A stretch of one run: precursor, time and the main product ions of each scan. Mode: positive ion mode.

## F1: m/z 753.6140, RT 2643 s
• 184.097,1000
• 185.000,313
• 186.055,120
• 570.572,74

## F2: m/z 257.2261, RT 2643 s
• 54.924,289
• 56.957,723
• 67.091,197
• 69.002,319
• 70.963,274
• 81.024,366
• 83.099,242
• 88.958,134
• 91.061,186
• 98.999,247
• 105.025,184
• 107.127,253
• 108.098,130
• 109.138,476
• 113.047,130
• 119.080,219
• 121.038,413
• 123.005,144
• 131.056,106
• 135.169,429
• 141.020,176
• 142.055,443
• 145.070,201
• 147.146,1000
• 148.992,305
• 159.122,190
• 161.083,768
• 170.962,119
• 173.021,199
• 175.078,534
• 187.070,199
• 201.123,651
• 210.911,173
• 215.211,206
• 229.025,163
• 239.154,111

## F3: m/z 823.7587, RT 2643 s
• 70.992,44
• 81.011,89
• 83.078,99
• 86.108,78
• 88.008,47
• 95.070,289
• 108.871,64
• 111.090,57
• 121.074,71
• 123.078,57
• 146.813,70
• 149.061,53
• 184.153,863
• 184.961,139
• 202.140,64
• 207.026,47
• 265.219,47
• 266.270,39
• 488.478,38
• 522.370,74
• 523.307,125
• 523.621,42
• 524.494,418
• 549.508,532
• 550.490,1000
• 551.194,62
• 551.586,137
• 552.531,294
• 564.274,44
• 577.532,185
• 578.470,365
• 579.072,58
• 587.744,44
• 640.542,290
• 764.432,41
• 764.826,78

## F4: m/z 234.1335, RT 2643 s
• 42.913,100
• 44.917,190
• 54.970,105
• 57.043,132
• 59.039,75
• 71.033,71
• 83.101,142
• 89.069,68
• 99.006,86
• 99.886,32
• 101.005,126
• 106.991,39
• 111.057,566
• 122.144,30
• 127.077,46
• 129.004,103
• 147.123,35
• 150.034,32
• 155.079,752
• 163.948,33
• 173.106,1000
• 178.110,73
• 192.091,37
• 199.029,156
• 206.036,104
• 216.155,52
• 217.108,903

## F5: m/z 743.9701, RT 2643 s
• 74.093,82
• 88.071,302
• 96.964,39
• 184.005,266
• 184.961,71
• 286.324,1000
• 354.890,40
• 358.933,40
• 383.800,40
• 387.072,83
• 402.862,83
• 405.180,51
• 413.691,35
• 444.065,52
• 454.760,65
• 455.985,37
• 456.692,105
• 470.735,59
• 471.521,97
• 479.865,42
• 498.914,151
• 512.849,117
• 513.389,46
• 513.886,214
• 527.782,111
• 539.022,54
• 541.008,239
• 545.881,57
• 580.966,45
• 604.735,37
• 621.721,53
• 622.782,329
• 623.391,49
• 649.754,40
• 662.248,42
• 704.171,52

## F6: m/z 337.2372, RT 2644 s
• 54.963,41
• 57.022,250
• 59.069,76
• 66.963,46
• 68.902,38
• 70.969,59
• 80.996,135
• 83.093,103
• 85.032,44
• 87.011,209
• 97.130,44
• 109.144,75
• 121.149,59
• 123.045,53
• 133.085,75
• 141.084,54
• 147.039,40
• 149.048,48
• 151.044,132
• 161.208,36
• 175.133,128
• 189.178,48
• 193.153,83
• 203.112,118
• 213.189,61
• 221.071,377
• 231.111,165
• 239.110,158
• 249.084,392
• 251.074,37
• 277.224,244
• 295.286,47
• 302.184,40
• 319.136,70
• 320.214,46
• 337.240,1000

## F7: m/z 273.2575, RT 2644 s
• 57.014,517
• 67.091,291
• 68.982,435
• 70.999,214
• 81.057,429
• 83.102,294
• 95.121,885
• 97.013,172
• 101.097,139
• 105.087,636
• 107.065,513
• 109.075,727
• 111.004,198
• 119.124,406
• 121.102,636
• 123.093,272
• 131.105,151
• 133.096,832
• 135.088,416
• 147.029,1000
• 149.022,468
• 158.994,175
• 161.059,895
• 163.032,469
• 175.100,582
• 176.924,159
• 189.161,342
• 197.077,124
• 203.210,262
• 212.981,200
• 215.110,192
• 217.178,347
• 231.072,241
• 245.194,197
• 255.129,737
• 255.825,137

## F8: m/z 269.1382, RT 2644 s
• 42.938,96
• 54.973,334
• 56.976,518
• 57.953,197
• 58.939,116
• 69.036,152
• 70.994,263
• 81.022,182
• 83.109,117
• 84.990,58
• 88.035,123
• 89.102,97
• 95.036,170
• 98.085,105
• 99.041,1000
• 100.042,645
• 103.136,60
• 110.150,59
• 111.086,97
• 121.101,52
• 151.046,62
• 151.966,55
• 153.850,189
• 155.004,53
• 158.152,306
• 189.105,57
• 196.194,164
• 196.927,72
• 200.101,105
• 206.961,53
• 211.256,58
• 213.173,56
• 214.088,71
• 227.754,56
• 228.247,119
• 252.136,83

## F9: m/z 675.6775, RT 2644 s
• 109.074,44
• 123.155,34
• 135.151,78
• 147.141,114
• 149.054,44
• 161.130,111
• 175.114,63
• 184.144,47
• 189.132,38
• 215.189,42
• 229.145,33
• 233.259,42
• 243.170,60
• 257.210,39
• 259.288,50
• 287.291,36
• 369.338,1000
• 383.763,61
• 425.691,52
• 467.886,52
• 509.867,49
• 524.912,37
• 551.964,77

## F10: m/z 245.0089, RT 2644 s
• 54.908,969
• 55.927,234
• 56.950,246
• 66.960,134
• 69.023,279
• 70.983,127
• 72.929,118
• 81.014,235
• 83.111,880
• 83.976,464
• 95.082,285
• 97.085,122
• 98.997,1000
• 107.108,245
• 111.070,176
• 114.078,127
• 115.000,125
• 119.079,561
• 121.142,305
• 124.881,124
• 131.100,147
• 133.130,326
• 135.157,205
• 143.166,212
• 144.982,488
• 147.120,244
• 149.087,129
• 160.974,937
• 163.030,912
• 175.099,320
• 185.091,161
• 189.154,458
• 199.243,170
• 217.036,687
• 219.015,215
• 227.152,310

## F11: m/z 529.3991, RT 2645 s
• 85.104,62
• 86.113,90
• 102.115,653
• 103.038,119
• 104.097,873
• 184.066,1000
• 511.198,108
• 511.505,98
• 529.402,808

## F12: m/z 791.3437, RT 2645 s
• 95.108,33
• 103.952,33
• 121.034,36
• 142.003,292
• 183.975,1000
• 264.220,43
• 314.325,391
• 315.318,689
• 521.810,51
• 651.463,87
• 651.911,36
• 733.516,77
• 775.414,232

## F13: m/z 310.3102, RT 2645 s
• 54.991,75
• 56.975,355
• 57.903,69
• 58.931,601
• 59.918,179
• 68.991,272
• 83.044,236
• 85.031,104
• 95.049,116
• 97.099,300
• 100.061,60
• 101.018,1000
• 101.989,90
• 107.131,66
• 109.041,83
• 114.112,134
• 121.108,76
• 123.141,150
• 130.900,62
• 134.923,63
• 139.164,78
• 149.135,146
• 163.050,61
• 181.016,66
• 184.080,70
• 197.896,74
• 225.029,67
• 233.248,60
• 237.024,60
• 250.216,94
• 264.983,93
• 265.300,106
• 268.304,75
• 275.243,78
• 292.174,77
• 293.179,121

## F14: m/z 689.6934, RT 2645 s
• 81.024,42
• 82.990,31
• 95.080,37
• 109.101,89
• 135.152,68
• 147.190,166
• 161.170,135
• 175.201,67
• 184.188,62
• 189.071,69
• 203.102,49
• 215.240,49
• 233.196,52
• 243.265,35
• 273.255,39
• 287.212,31
• 369.355,1000
• 369.883,47
• 370.320,102
• 464.894,37
• 506.936,47
• 521.798,42

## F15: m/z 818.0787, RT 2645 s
• 81.085,137
• 124.918,172
• 149.006,122
• 184.048,1000
• 184.873,90
• 202.979,100
• 259.070,146
• 298.688,107
• 354.822,120
• 355.245,162
• 356.826,103
• 400.651,323
• 426.791,163
• 442.004,156
• 454.831,147
• 467.751,96
• 479.796,112
• 482.809,145
• 483.947,197
• 502.096,133
• 510.895,220
• 522.241,92
• 525.942,322
• 526.700,171
• 527.522,128
• 535.929,210
• 537.858,183
• 552.662,126
• 553.037,388
• 563.471,120
• 621.995,123
• 647.970,99
• 675.303,124
• 742.368,97
• 757.956,154
• 775.840,93

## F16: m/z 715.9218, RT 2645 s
• 356.963,248
• 372.303,79
• 383.792,96
• 384.760,882
• 398.678,80
• 399.816,461
• 401.019,80
• 426.856,986
• 430.693,81
• 441.965,191
• 455.831,96
• 467.371,74
• 467.921,110
• 468.863,881
• 472.804,156
• 479.919,104
• 481.770,98
• 483.910,401
• 495.876,107
• 510.897,1000
• 511.417,158
• 514.804,447
• 515.305,75
• 515.945,173
• 521.881,228
• 525.962,76
• 526.922,125
• 536.958,83
• 542.763,264
• 543.131,223
• 547.916,71
• 563.917,169
• 564.889,194
• 578.881,689
• 592.037,338
• 606.020,557

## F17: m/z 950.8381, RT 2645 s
• 80.906,55
• 83.000,67
• 91.106,65
• 95.033,98
• 102.122,58
• 103.110,76
• 109.133,130
• 110.963,49
• 131.092,47
• 148.994,49
• 231.099,45
• 247.197,56
• 249.045,86
• 265.075,101
• 267.266,215
• 285.278,68
• 293.266,87
• 299.001,43
• 340.845,70
• 341.328,106
• 489.501,50
• 493.781,52
• 551.507,47
• 577.489,442
• 578.037,63
• 605.619,247
• 627.482,55
• 629.526,78
• 637.879,46
• 651.687,624
• 652.272,60
• 652.585,54
• 652.967,72
• 677.530,1000
• 679.586,66
• 841.126,43

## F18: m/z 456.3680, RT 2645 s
• 56.982,78
• 68.972,41
• 71.048,81
• 73.996,281
• 85.050,152
• 88.063,65
• 101.064,44
• 102.130,1000
• 135.073,35
• 137.038,59
• 149.117,37
• 167.080,67
• 213.123,53
• 215.147,45
• 231.049,220
• 232.177,220
• 234.283,36
• 241.090,37
• 242.899,36
• 249.076,36
• 255.940,37
• 267.199,78
• 277.143,35
• 297.020,33
• 306.075,60
• 338.029,41
• 356.947,31
• 358.666,73
• 414.412,44
• 421.483,34

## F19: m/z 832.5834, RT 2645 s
• 86.068,220
• 96.995,45
• 107.037,33
• 146.935,199
• 149.028,38
• 150.970,48
• 181.934,54
• 184.033,1000
• 269.127,37
• 298.759,52
• 299.080,161
• 341.397,34
• 354.919,223
• 355.302,153
• 355.942,31
• 358.995,57
• 416.666,31
• 424.849,44
• 489.217,42
• 525.493,51
• 526.430,59
• 561.463,33
• 571.724,39
• 627.574,114
• 648.355,33
• 649.503,892
• 650.026,46
• 773.615,489

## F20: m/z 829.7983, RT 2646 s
• 94.970,37
• 184.069,115
• 225.272,49
• 272.299,42
• 523.453,359
• 563.357,32
• 570.134,35
• 570.614,1000

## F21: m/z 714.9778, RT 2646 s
• 121.021,115
• 355.759,381
• 356.373,91
• 371.732,84
• 382.762,203
• 383.737,845
• 397.999,82
• 399.826,191
• 424.819,314
• 425.790,1000
• 440.746,409
• 441.790,81
• 467.029,127
• 467.762,798
• 481.944,81
• 482.902,341
• 483.818,170
• 509.029,83
• 509.744,434
• 510.116,550
• 513.791,244
• 520.935,156
• 521.783,106
• 524.673,84
• 525.933,105
• 535.889,134
• 536.994,122
• 541.836,338
• 542.256,66
• 548.814,81
• 562.978,122
• 563.912,208
• 577.947,710
• 590.899,251
• 605.007,542
• 697.167,69

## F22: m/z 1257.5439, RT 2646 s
• 107.008,66
• 109.032,56
• 145.135,51
• 161.068,65
• 268.305,57
• 343.157,55
• 357.018,214
• 412.500,64
• 413.012,69
• 425.989,60
• 427.706,129
• 450.652,60
• 465.052,48
• 468.896,62
• 495.189,64
• 496.905,300
• 497.943,86
• 509.996,52
• 511.842,249
• 526.079,81
• 537.890,102
• 538.502,111
• 538.906,184
• 553.264,104
• 578.770,120
• 598.478,96
• 604.983,70
• 619.915,186
• 620.507,286
• 621.039,1000
• 635.869,45
• 666.202,86
• 708.217,118
• 710.213,56
• 727.114,48
• 763.227,67

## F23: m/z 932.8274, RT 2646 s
• 83.080,89
• 86.122,81
• 88.016,74
• 95.097,86
• 100.052,204
• 102.083,200
• 151.065,58
• 222.219,72
• 229.281,73
• 275.138,105
• 284.247,91
• 288.174,58
• 300.675,55
• 341.397,65
• 509.720,62
• 521.149,145
• 528.323,173
• 530.081,58
• 575.411,54
• 577.437,189
• 578.244,125
• 602.195,78
• 603.506,93
• 634.435,99
• 648.385,85
• 649.744,57
• 650.771,80
• 674.496,82
• 676.305,54
• 676.681,120
• 677.049,72
• 689.077,57
• 801.501,65
• 849.186,53
• 874.879,56
• 932.840,1000

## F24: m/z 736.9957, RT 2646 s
• 88.061,316
• 96.899,91
• 223.067,79
• 356.972,189
• 384.912,285
• 399.938,167
• 414.766,86
• 426.727,328
• 436.997,83
• 440.902,100
• 442.061,114
• 442.865,175
• 482.845,122
• 483.841,378
• 510.901,414
• 511.940,115
• 513.843,230
• 514.793,168
• 515.123,173
• 518.747,81
• 526.037,124
• 536.941,92
• 537.840,279
• 538.420,224
• 539.949,144
• 547.647,88
• 551.753,77
• 552.112,82
• 552.897,684
• 597.786,143
• 617.175,141
• 619.509,96
• 619.870,291
• 636.359,125
• 659.012,1000
• 718.847,172

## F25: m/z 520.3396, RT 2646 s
• 86.011,31
• 88.038,49
• 104.088,463
• 111.119,37
• 158.880,33
• 159.199,35
• 161.162,32
• 167.034,34
• 184.038,1000
• 258.096,42
• 300.211,51
• 383.268,79
• 502.399,67

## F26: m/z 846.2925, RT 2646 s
• 81.042,258
• 111.010,133
• 148.908,136
• 166.998,158
• 183.982,167
• 221.095,844
• 225.097,461
• 239.033,1000
• 268.237,136
• 286.261,442
• 295.200,217
• 299.131,604
• 339.026,131
• 351.822,108
• 356.769,427
• 369.038,236
• 369.447,108
• 384.981,250
• 426.912,146
• 462.762,189
• 516.258,158
• 533.490,151
• 539.086,135
• 540.893,128
• 547.247,210
• 547.639,117
• 549.565,497
• 560.430,129
• 573.309,142
• 573.721,202
• 575.461,260
• 601.591,139
• 606.016,118
• 654.117,163
• 666.189,223
• 707.177,143

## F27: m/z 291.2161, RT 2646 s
• 56.913,442
• 58.925,167
• 70.968,140
• 80.997,90
• 85.086,99
• 88.999,76
• 97.024,70
• 100.971,52
• 105.047,432
• 107.049,69
• 109.135,194
• 121.026,1000
• 123.013,129
• 133.105,65
• 135.007,64
• 137.099,101
• 140.949,62
• 145.039,59
• 147.068,80
• 151.186,163
• 161.010,97
• 170.979,124
• 175.035,68
• 179.153,92
• 197.044,566
• 203.081,61
• 205.144,57
• 212.968,68
• 217.171,89
• 221.187,59
• 230.985,117
• 233.126,55
• 235.115,61
• 249.237,54
• 273.242,164
• 289.115,61

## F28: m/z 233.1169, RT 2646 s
• 57.037,1000
• 58.996,244
• 66.914,87
• 68.971,265
• 78.910,88
• 80.916,85
• 83.001,89
• 93.079,344
• 95.105,342
• 97.079,108
• 101.122,98
• 105.030,187
• 107.082,357
• 109.059,187
• 117.067,109
• 119.083,178
• 121.098,285
• 123.135,81
• 131.109,150
• 133.038,116
• 135.051,230
• 136.831,117
• 145.004,212
• 149.091,430
• 150.955,81
• 159.019,219
• 163.076,234
• 172.988,107
• 177.177,462
• 177.975,309
• 187.086,171
• 191.054,359
• 202.974,85
• 205.082,170
• 215.083,455
• 217.029,137

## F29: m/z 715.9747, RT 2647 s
• 356.784,313
• 372.708,70
• 382.756,92
• 384.778,966
• 398.677,92
• 399.792,345
• 400.741,253
• 425.809,82
• 426.900,921
• 441.844,480
• 442.978,58
• 455.806,72
• 468.861,836
• 472.748,99
• 479.829,70
• 483.678,163
• 484.058,240
• 493.843,57
• 495.922,151
• 509.930,69
• 510.803,1000
• 514.841,459
• 516.012,114
• 521.836,127
• 526.906,88
• 536.846,90
• 537.815,78
• 542.893,357
• 549.979,86
• 551.991,60
• 563.967,154
• 564.872,246
• 578.943,624
• 591.797,110
• 592.159,105
• 605.985,372

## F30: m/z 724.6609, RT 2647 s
• 74.047,1000
• 83.098,34
• 84.084,46
• 102.072,34
• 147.043,144
• 184.070,62
• 216.184,120
• 233.081,36
• 267.102,33
• 284.711,37
• 361.285,99
• 361.662,57
• 364.447,71
• 392.246,31
• 415.899,39
• 467.347,31
• 476.391,45
• 541.469,44
• 570.751,37
• 578.501,37
• 600.602,70
• 618.000,36
• 625.440,36
• 639.543,48
• 675.010,42

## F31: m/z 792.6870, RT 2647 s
• 88.087,121
• 142.067,665
• 184.072,1000
• 264.318,34
• 315.223,158
• 495.409,35
• 547.697,39
• 575.380,43
• 609.565,30
• 651.235,39
• 733.579,36
• 756.736,32
• 762.513,36
• 774.652,64
• 775.356,102

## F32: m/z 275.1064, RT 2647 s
• 56.993,96
• 67.061,68
• 69.095,114
• 71.007,115
• 81.086,133
• 83.059,128
• 85.016,48
• 89.018,56
• 92.982,61
• 95.100,245
• 105.058,1000
• 107.004,66
• 109.078,127
• 113.030,48
• 118.995,60
• 121.046,87
• 123.125,398
• 133.072,59
• 135.157,110
• 137.172,93
• 145.096,78
• 147.128,104
• 149.025,70
• 161.036,62
• 163.026,56
• 165.161,65
• 173.141,110
• 187.170,69
• 197.091,546
• 201.067,113
• 213.135,60
• 217.060,99
• 229.181,59
• 233.139,62
• 247.096,55
• 257.139,327

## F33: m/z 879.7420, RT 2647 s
• 81.115,113
• 82.998,83
• 85.102,57
• 95.058,75
• 96.095,52
• 97.097,103
• 109.084,51
• 121.040,103
• 123.131,121
• 135.085,158
• 184.083,345
• 185.065,74
• 239.237,92
• 263.233,41
• 265.165,43
• 266.322,129
• 554.647,47
• 574.981,37
• 575.630,54
• 577.599,296
• 578.527,695
• 579.177,66
• 579.605,1000
• 580.541,757
• 581.507,66
• 582.567,41
• 597.527,225
• 599.605,58
• 601.386,38
• 601.774,47
• 603.443,46
• 604.479,135
• 604.787,141
• 605.546,746
• 606.509,485
• 623.481,154

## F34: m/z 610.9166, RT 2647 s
• 72.955,82
• 91.084,81
• 92.034,80
• 220.891,105
• 221.216,170
• 221.970,88
• 238.201,59
• 239.055,245
• 240.159,139
• 284.944,181
• 285.898,118
• 295.087,55
• 298.744,225
• 299.106,99
• 299.914,103
• 344.930,71
• 351.023,54
• 354.957,654
• 355.286,258
• 356.054,1000
• 356.658,102
• 372.918,52
• 384.769,91
• 415.035,73
• 415.869,70
• 419.969,84
• 426.685,226
• 440.654,82
• 441.483,106
• 462.748,70
• 468.886,209
• 483.812,153
• 511.015,155
• 514.763,87
• 522.868,55
• 542.899,134

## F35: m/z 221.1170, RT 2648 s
• 57.998,52
• 73.049,928
• 75.009,35
• 87.035,73
• 88.111,44
• 91.062,1000
• 92.097,550
• 92.924,55
• 95.056,68
• 96.063,63
• 100.988,37
• 104.984,32
• 120.113,45
• 134.079,35
• 136.892,32
• 138.087,67
• 143.995,39
• 152.137,38
• 162.083,112
• 165.013,38
• 166.175,111
• 176.150,40
• 180.101,141
• 204.222,31
• 206.911,55

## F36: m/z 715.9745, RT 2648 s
• 356.774,66
• 358.147,156
• 384.774,308
• 385.995,211
• 398.685,70
• 399.832,218
• 400.716,377
• 401.790,80
• 426.846,329
• 427.837,490
• 441.851,123
• 468.689,89
• 469.092,69
• 469.708,315
• 470.061,235
• 480.835,65
• 484.829,277
• 494.827,105
• 495.870,67
• 496.895,71
• 511.038,112
• 511.956,1000
• 512.736,72
• 514.694,71
• 515.042,68
• 515.727,423
• 527.843,120
• 543.881,340
• 550.862,116
• 564.953,168
• 565.898,160
• 579.829,246
• 580.225,262
• 593.044,255
• 607.051,544
• 656.955,67

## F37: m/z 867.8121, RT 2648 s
• 81.067,167
• 82.102,71
• 95.016,157
• 97.027,109
• 109.095,152
• 123.120,67
• 183.990,146
• 240.089,82
• 248.206,78
• 266.242,97
• 539.810,62
• 553.477,87
• 564.355,80
• 564.755,94
• 565.483,297
• 566.630,633
• 567.554,482
• 568.023,70
• 568.536,429
• 569.075,67
• 573.416,74
• 578.663,325
• 579.573,766
• 580.605,442
• 581.541,146
• 582.454,104
• 591.798,103
• 592.594,299
• 593.603,860
• 594.569,1000
• 595.014,118
• 599.590,204
• 607.916,73
• 608.477,135
• 723.629,96
• 782.703,221

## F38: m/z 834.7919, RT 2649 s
• 184.014,1000
• 510.818,38
• 535.493,36
• 537.545,95
• 561.537,158
• 563.632,38
• 575.549,63
• 592.634,30
• 651.607,89
• 775.562,37

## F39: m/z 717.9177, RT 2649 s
• 184.044,1000
• 356.788,212
• 357.761,166
• 359.865,240
• 384.893,300
• 385.993,162
• 387.760,638
• 400.752,224
• 401.793,294
• 429.356,159
• 429.826,519
• 440.767,191
• 443.670,210
• 444.751,248
• 468.791,195
• 469.684,173
• 470.850,385
• 471.778,446
• 485.854,158
• 495.672,167
• 496.896,209
• 510.952,403
• 512.907,250
• 513.956,901
• 517.854,242
• 524.944,314
• 538.911,177
• 539.796,187
• 545.942,232
• 552.895,386
• 567.001,372
• 581.931,490
• 594.838,260
• 608.805,202
• 659.000,421
• 702.036,304

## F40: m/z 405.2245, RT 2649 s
• 57.019,382
• 71.084,409
• 92.952,181
• 109.020,138
• 137.074,136
• 143.076,270
• 148.961,555
• 152.118,155
• 171.109,150
• 184.181,238
• 202.104,156
• 220.910,142
• 222.118,142
• 223.056,235
• 223.952,361
• 225.051,186
• 225.990,402
• 226.939,1000
• 227.961,433
• 240.035,563
• 240.875,165
• 241.885,191
• 242.239,166
• 296.274,176
• 297.035,225
• 297.348,129
• 297.966,375
• 301.990,227
• 316.052,186
• 325.976,152
• 334.999,219
• 362.816,183
• 363.236,389
• 384.842,126
• 387.378,215
• 387.776,237

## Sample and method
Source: Homo sapiens
Mass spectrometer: Orbitrap Eclipse
Material: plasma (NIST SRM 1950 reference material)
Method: MS/MS in quadrupole linear ion trap
Title: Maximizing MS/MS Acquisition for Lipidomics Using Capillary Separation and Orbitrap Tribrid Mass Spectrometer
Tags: lipidomics, nanoLC, tribrid instrument
Accession: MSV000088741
